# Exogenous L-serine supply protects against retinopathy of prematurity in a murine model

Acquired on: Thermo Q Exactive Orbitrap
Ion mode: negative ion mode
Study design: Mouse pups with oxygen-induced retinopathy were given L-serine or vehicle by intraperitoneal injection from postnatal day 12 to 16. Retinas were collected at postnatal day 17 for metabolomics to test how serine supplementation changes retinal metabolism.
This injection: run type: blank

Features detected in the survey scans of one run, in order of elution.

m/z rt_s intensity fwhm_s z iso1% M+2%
189.0768 1437 5.8e3 29 - - -
176.9278 1439 1.6e4 29 - - -
148.0502 1439 1.3e4 10 - - -
121.0505 1439 1.3e4 44 - - -
107.0237 1439 6.1e3 41 - - -
131.0350 1440 1.7e4 11 - - -
187.0612 1440 7.2e3 29 - - -
162.0659 1440 5.6e3 29 - - -
222.0291 1443 5.8e3 211 - - -
121.0198 1444 6.5e3 30 - - -
119.0386 1447 1.3e4 15 - - -
146.9849 1447 8.5e3 18 - - -
212.9568 1447 6.1e3 18 - - -
221.8328 1448 5.9e3 14 - - -
118.9924 1450 1.5e4 41 - - -
175.0609 1450 6.6e3 22 - - -
154.9115 1451 1.6e4 41 - - -
160.0501 1452 6.4e3 29 - - -
246.9325 1452 5.4e3 12 - - -
172.9970 1454 2.9e4 18 - - -
78.3644 1456 5.9e3 50 - - -
272.8821 1458 1.9e4 215 - - -
149.0452 1458 5.4e3 25 - - -
154.9811 1459 1.6e4 76 - - -
119.0392 1459 1.5e4 51 - - -
76.9810 1459 1.4e4 51 - - -
288.8857 1459 5.9e3 73 - - -
216.9205 1463 9.9e3 37 - - -
172.9156 1466 3.7e4 22 - - -
76.9566 1466 1.4e4 28 - - -
222.9256 1466 6.8e3 45 - - -
221.8325 1467 5.8e3 29 - - -
196.9343 1470 1.8e4 102 - - -
84.4740 1474 6.5e3 18 - - -
84.4746 1477 6.6e3 19 - - -
136.9351 1478 2.1e4 19 - - -
74.9925 1478 1.6e4 45 - - -
216.9204 1478 9.7e3 15 - - -
119.0391 1481 1.5e4 47 - - -
84.4764 1481 6.8e3 67 - - -
